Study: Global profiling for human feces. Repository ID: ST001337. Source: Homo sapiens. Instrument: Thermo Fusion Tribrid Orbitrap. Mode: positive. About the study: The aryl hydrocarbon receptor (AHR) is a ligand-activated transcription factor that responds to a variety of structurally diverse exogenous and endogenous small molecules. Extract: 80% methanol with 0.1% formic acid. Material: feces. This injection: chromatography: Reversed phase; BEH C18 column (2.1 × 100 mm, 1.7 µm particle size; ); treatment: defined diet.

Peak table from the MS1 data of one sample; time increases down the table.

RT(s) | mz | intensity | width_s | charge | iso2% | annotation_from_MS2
73 | 130.0864 | 2.1e8 | 5 | 1 | - | C6H12NO2+
73 | 84.0810 | 4.5e7 | 5 | 1 | - |
73 | 155.0816 | 2.8e7 | 5 | 1 | - | C7H11N2O2+
73 | 290.1346 | 2.3e7 | 6 | 1 | 6 | C11H20N3O6+
73 | 113.0348 | 1.5e7 | 10 | 1 | - | Uracil, C4H4N2O2 [M+H]+
73 | 137.0711 | 5.7e6 | 5 | - | - |
73 | 260.1604 | 4.7e6 | 6 | - | - |
73 | 154.0612 | 3.6e6 | 5 | - | - |
73 | 152.0707 | 3.3e6 | 12 | - | - |
73 | 260.1968 | 2.9e6 | 10 | - | - |
74 | 86.0966 | 2.6e7 | 5 | 1 | - |
74 | 145.1336 | 2.3e7 | 4 | - | - |
74 | 152.1070 | 9.0e6 | 5 | - | - |
74 | 174.1125 | 8.3e6 | 6 | 1 | - |
74 | 166.0863 | 4.8e6 | 5 | - | - |
74 | 288.2028 | 3.6e6 | 5 | - | - |
74 | 175.1189 | 3.3e6 | 5 | - | - |
74 | 224.1281 | 3.0e6 | 7 | - | - |
74 | 107.0493 | 2.8e6 | 4 | - | - |
74 | 276.1553 | 2.5e6 | 5 | - | - |
74 | 152.0568 | 2.5e6 | 6 | - | - |
74 | 204.1226 | 2.3e6 | 3 | - | - |
75 | 124.0395 | 3.5e8 | 5 | 1 | - | C6H6NO2+
75 | 176.1282 | 2.6e8 | 4 | - | - |
75 | 210.1125 | 5.2e7 | 4 | - | - | C11H16NO3+
75 | 137.0459 | 4.5e7 | 4 | 1 | - |
75 | 260.1240 | 4.1e7 | 4 | - | - |
75 | 286.1283 | 3.8e7 | 4 | - | - | C13H20NO6+
75 | 194.1176 | 3.6e7 | 5 | - | - |
75 | 244.1179 | 3.2e7 | 5 | - | - |
75 | 262.1284 | 3.0e7 | 5 | 1 | - |
75 | 123.0555 | 2.8e7 | 5 | 1 | - |
75 | 180.1020 | 2.3e7 | 5 | 1 | - |
75 | 153.0408 | 2.0e7 | 5 | - | - |
75 | 224.0917 | 1.8e7 | 5 | - | - |
75 | 280.1390 | 1.7e7 | 5 | - | - |
75 | 230.1135 | 1.5e7 | 5 | - | - |
75 | 168.0656 | 1.3e7 | 5 | - | - |
75 | 263.1138 | 1.2e7 | 5 | - | - |
75 | 190.1074 | 1.2e7 | 5 | 1 | - |
75 | 272.1241 | 1.1e7 | 4 | - | - |
75 | 158.1176 | 1.1e7 | 5 | - | - |
75 | 212.0917 | 9.5e6 | 5 | - | - |
75 | 240.0866 | 9.2e6 | 5 | - | - |
75 | 256.1179 | 9.0e6 | 5 | 1 | - |
75 | 228.0866 | 9.0e6 | 5 | - | - |
75 | 274.1397 | 8.4e6 | 5 | 1 | 29 |
75 | 232.1179 | 8.3e6 | 5 | 1 | - |
75 | 245.1496 | 7.8e6 | 5 | - | - |
75 | 140.1071 | 7.6e6 | 5 | - | - |
75 | 167.0564 | 7.6e6 | 5 | - | - |
75 | 172.0969 | 7.4e6 | 5 | - | - |
75 | 187.1077 | 7.4e6 | 5 | - | - |
75 | 246.1336 | 7.0e6 | 5 | - | - |
75 | 234.1335 | 6.6e6 | 5 | - | - |
75 | 188.1282 | 6.2e6 | 7 | 1 | - |
75 | 238.1074 | 6.2e6 | 5 | - | - |
75 | 292.1502 | 5.9e6 | 5 | - | - |
75 | 85.0286 | 5.7e6 | 5 | - | - |
75 | 303.1550 | 5.4e6 | 5 | - | - |
75 | 299.1601 | 5.3e6 | 5 | - | - |
75 | 97.0286 | 5.3e6 | 5 | - | - |
75 | 247.1288 | 5.3e6 | 5 | - | - |
75 | 198.0761 | 5.3e6 | 5 | - | - |
75 | 254.1022 | 5.2e6 | 5 | - | - |
75 | 203.1390 | 5.1e6 | 4 | - | - |
75 | 268.1179 | 5.0e6 | 5 | - | - |
75 | 230.1386 | 5.0e6 | 5 | - | - |
75 | 196.0968 | 4.8e6 | 6 | - | - |
75 | 240.1230 | 4.8e6 | 5 | - | - |
75 | 242.1022 | 4.7e6 | 5 | - | - |
75 | 189.1234 | 4.6e6 | 5 | - | - |
75 | 196.1332 | 4.6e6 | 4 | - | - |
75 | 226.1074 | 4.4e6 | 7 | - | - |
75 | 273.1445 | 4.4e6 | 5 | - | - |
75 | 186.1125 | 4.3e6 | 7 | - | - |
75 | 199.1078 | 4.2e6 | 5 | - | - |
75 | 316.1390 | 4.2e6 | 5 | - | - |
75 | 245.1131 | 4.1e6 | 5 | - | - |
75 | 119.0163 | 4.0e6 | 5 | - | - |
75 | 218.1023 | 3.9e6 | 5 | - | - |
75 | 188.0918 | 3.8e6 | 5 | - | - |
75 | 221.1226 | 3.7e6 | 6 | - | - |
75 | 160.1081 | 3.7e6 | 4 | - | - |
75 | 206.1387 | 3.6e6 | 4 | - | - |
75 | 144.0769 | 3.6e6 | 7 | - | - |
75 | 168.1020 | 3.5e6 | 9 | - | - |
75 | 209.1284 | 3.4e6 | 5 | - | - |
75 | 214.1074 | 3.4e6 | 5 | - | - |
75 | 264.1441 | 3.4e6 | 5 | - | - |
75 | 183.0765 | 3.4e6 | 6 | - | - |
75 | 248.1491 | 3.3e6 | 5 | - | - |
75 | 102.0552 | 3.3e6 | 25 | - | - |
75 | 126.0551 | 3.3e6 | 6 | - | - |
75 | 145.0609 | 3.2e6 | 5 | - | - |
75 | 202.0777 | 3.2e6 | 5 | - | - |
75 | 272.1129 | 3.1e6 | 5 | - | - |
75 | 227.1390 | 3.1e6 | 5 | - | - |
75 | 270.0972 | 3.1e6 | 5 | - | - |
75 | 181.0720 | 3.1e6 | 6 | - | - |
